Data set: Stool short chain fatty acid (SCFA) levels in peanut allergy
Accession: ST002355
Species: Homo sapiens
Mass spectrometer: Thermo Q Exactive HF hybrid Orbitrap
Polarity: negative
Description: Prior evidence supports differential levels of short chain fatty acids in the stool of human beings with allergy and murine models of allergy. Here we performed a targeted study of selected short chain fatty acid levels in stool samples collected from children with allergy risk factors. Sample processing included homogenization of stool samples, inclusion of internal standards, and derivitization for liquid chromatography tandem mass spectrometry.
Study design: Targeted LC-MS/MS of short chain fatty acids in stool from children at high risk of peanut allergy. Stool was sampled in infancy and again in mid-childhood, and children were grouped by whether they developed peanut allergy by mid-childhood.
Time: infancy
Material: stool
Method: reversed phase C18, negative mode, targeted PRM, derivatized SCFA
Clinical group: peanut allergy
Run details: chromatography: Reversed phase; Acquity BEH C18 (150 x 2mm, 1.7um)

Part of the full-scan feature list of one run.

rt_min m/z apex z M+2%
10.09 325.112 5.5e3 - -
10.09 243.160 5.1e3 - -
10.09 210.096 1.5e4 - -
10.09 171.831 6.2e3 - -
10.10 315.834 5.8e3 - -
10.11 426.117 2.3e4 - -
10.11 388.065 1.3e4 - -
10.11 215.930 2.0e4 - -
10.11 241.073 9.3e3 - -
10.11 339.145 8.8e3 - -
10.12 217.928 1.9e4 - -
10.12 342.822 1.3e4 - -
10.12 437.849 6.9e3 - -
10.12 337.889 5.8e3 - -
10.12 396.155 5.2e3 - -
10.12 227.042 1.1e4 - -
10.12 204.956 5.4e3 - -
10.12 351.124 2.9e4 1 -
10.12 341.095 1.1e4 - -
10.12 368.114 7.0e3 - -
10.12 393.081 6.7e3 - -
10.13 340.824 3.0e4 - -
10.13 330.085 1.9e4 - -
10.13 338.826 1.3e4 - -
10.13 257.176 5.3e3 - -
10.13 343.122 2.2e4 - -
10.13 165.043 1.1e4 - -
10.14 423.146 1.5e4 - -
10.14 229.901 6.2e3 - -
10.14 313.176 5.3e3 - -
10.14 342.873 5.3e3 - -
10.14 444.892 5.4e3 - -
10.15 363.953 7.3e3 - -
10.15 171.831 5.9e3 - -
10.15 411.894 5.1e3 - -
10.15 399.222 8.8e3 - -
10.15 338.192 7.0e3 - -
10.15 257.140 6.6e3 - -
10.15 322.905 6.2e3 - -
10.15 409.167 5.9e3 - -
10.15 184.895 5.9e3 - -
10.15 356.924 5.7e3 - -
10.15 264.056 2.6e4 - -
10.15 339.127 1.6e4 - -
10.15 335.173 1.2e4 - -
10.15 361.955 8.4e3 - -
10.15 299.187 8.0e3 - -
10.15 200.919 7.6e3 - -
10.15 266.042 6.2e3 - -
10.15 253.904 6.1e3 - -
10.15 265.031 6.0e3 - -
10.16 174.915 1.1e4 - -
10.16 235.862 8.8e3 - -
10.16 215.092 6.5e3 - -
10.16 365.889 5.7e3 - -
10.16 218.934 6.0e3 - -
10.16 367.146 5.5e3 - -
10.17 289.091 1.7e4 - -
10.17 297.063 1.6e4 - -
10.17 269.140 9.0e3 - -
10.17 311.834 5.5e3 - -
10.17 309.171 1.1e4 - -
10.17 180.930 6.6e3 - -
10.17 358.861 5.9e3 - -
10.18 171.831 6.9e3 - -
10.18 169.086 7.4e3 - -
10.18 199.097 5.8e3 - -
10.18 156.895 5.7e3 - -
10.19 393.154 9.8e3 - -
10.19 415.136 5.4e3 - -
10.19 161.913 5.3e3 - -
10.19 165.055 1.5e4 - -
10.19 174.996 1.1e4 - -
10.19 347.148 1.1e4 - -
10.19 235.990 8.0e3 - -
10.20 171.831 6.7e3 - -
10.20 292.871 5.1e3 - -
10.20 333.136 2.6e4 1 -
10.20 243.124 6.6e3 - -
10.20 266.910 5.7e3 - -
10.20 301.058 1.0e4 - -
10.20 317.109 8.1e3 - -
10.20 389.892 6.5e3 - -
10.21 401.123 6.2e3 - -
10.21 263.890 7.1e3 - -
10.21 256.192 6.6e3 - -
10.22 215.165 7.9e3 - -
10.22 183.027 5.8e3 - -
10.22 417.112 5.3e3 - -
10.22 443.096 5.2e3 - -
10.22 174.914 1.2e4 - -
10.22 288.901 6.4e3 - -
10.22 313.176 5.9e3 - -
10.22 468.897 5.4e3 - -
10.23 255.106 2.4e4 - -
10.23 322.141 6.2e3 - -
10.23 161.913 5.6e3 - -
10.23 248.910 5.2e3 - -
10.23 171.831 7.3e3 - -
10.23 282.937 5.8e3 - -
10.23 234.158 5.5e3 - -
10.24 325.112 2.6e4 1 -
10.24 254.906 6.3e3 - -
10.24 205.087 7.1e3 - -
10.24 437.849 5.3e3 - -
10.24 252.883 5.1e3 - -
10.25 219.923 6.3e3 - -
10.25 299.132 1.5e4 - -
10.25 271.192 8.6e3 - -
10.26 423.100 1.3e4 - -
10.26 163.941 6.8e3 - -
10.27 381.136 3.1e4 1 -
10.27 331.192 1.8e4 - -
10.27 287.187 7.1e3 - -
10.28 328.184 7.1e3 - -
10.28 286.970 5.2e3 - -
10.28 338.192 3.0e4 1 -
10.28 411.134 6.0e3 - -
10.28 161.035 1.5e4 - -
10.28 429.153 7.4e3 - -
10.28 248.900 7.3e3 - -
10.28 401.187 6.9e3 - -
10.28 428.115 6.5e3 - -
10.28 154.990 6.0e3 - -
10.28 172.830 5.4e3 - -
10.29 329.160 1.1e4 - -
10.29 437.071 1.0e4 - -
10.29 310.862 7.4e3 - -
10.29 491.087 5.5e3 - -
10.29 166.050 2.1e4 - -
10.29 174.914 1.1e4 - -
10.29 235.861 8.9e3 - -
10.29 449.123 8.0e3 - -
10.29 160.915 7.2e3 - -
10.29 180.929 6.8e3 - -
10.29 431.133 6.4e3 - -
10.29 266.910 5.2e3 - -
10.30 356.115 8.0e3 - -
10.30 449.150 1.2e4 - -
10.30 171.831 9.7e3 - -
10.30 290.874 7.2e3 - -
10.30 323.150 6.4e3 - -
10.31 318.093 1.9e4 - -
10.31 367.137 1.8e4 - -
10.31 187.133 1.2e4 - -
10.31 217.963 1.1e4 - -
10.31 341.161 9.5e3 - -
10.31 381.088 8.2e3 - -
10.31 300.152 2.4e4 - -
10.31 171.027 6.5e3 - -
10.31 450.119 6.0e3 - -
10.32 276.099 9.6e3 - -
10.32 225.915 5.6e3 - -
10.32 305.082 2.6e4 - -
10.32 358.861 6.2e3 - -
10.32 445.148 5.6e3 - -
10.33 427.111 2.6e4 - -
10.33 488.081 1.3e4 - -
10.33 285.171 8.6e3 - -
10.33 323.901 6.4e3 - -
10.33 315.074 1.9e4 - -
10.33 381.115 6.3e3 - -
10.33 255.033 5.9e3 - -
10.33 294.886 5.9e3 - -
10.33 297.244 2.3e4 - -
10.33 308.125 1.7e4 - -
10.33 174.997 1.2e4 - -
10.33 168.835 5.9e3 - -
10.33 207.051 5.5e3 - -
10.33 198.079 5.1e3 - -
10.34 210.937 5.5e3 - -
10.34 385.939 5.3e3 - -
10.34 378.070 8.6e3 - -
10.34 153.932 5.9e3 - -
10.34 274.886 5.8e3 - -
10.35 323.115 1.6e4 - -
10.35 281.137 1.2e4 - -
10.35 460.087 9.5e3 - -
10.35 287.223 7.3e3 - -
10.35 156.924 5.7e3 - -
10.35 227.129 5.5e3 - -
10.36 213.149 2.4e4 - -
10.36 297.062 2.1e4 - -
10.36 382.131 1.7e4 - -
10.36 174.914 1.2e4 - -
10.36 171.831 1.0e4 - -
10.36 318.146 9.8e3 - -
10.36 235.861 8.5e3 - -
10.36 423.183 7.9e3 - -
10.36 445.084 7.2e3 - -
10.36 180.929 6.5e3 - -
10.36 248.909 5.9e3 - -
10.36 450.119 5.3e3 - -
10.36 283.101 1.5e4 - -
10.36 357.109 1.5e4 - -
10.36 357.156 1.4e4 - -
10.36 495.099 1.1e4 - -
10.36 269.140 1.0e4 - -
10.36 395.130 7.2e3 - -
10.36 372.157 6.7e3 - -
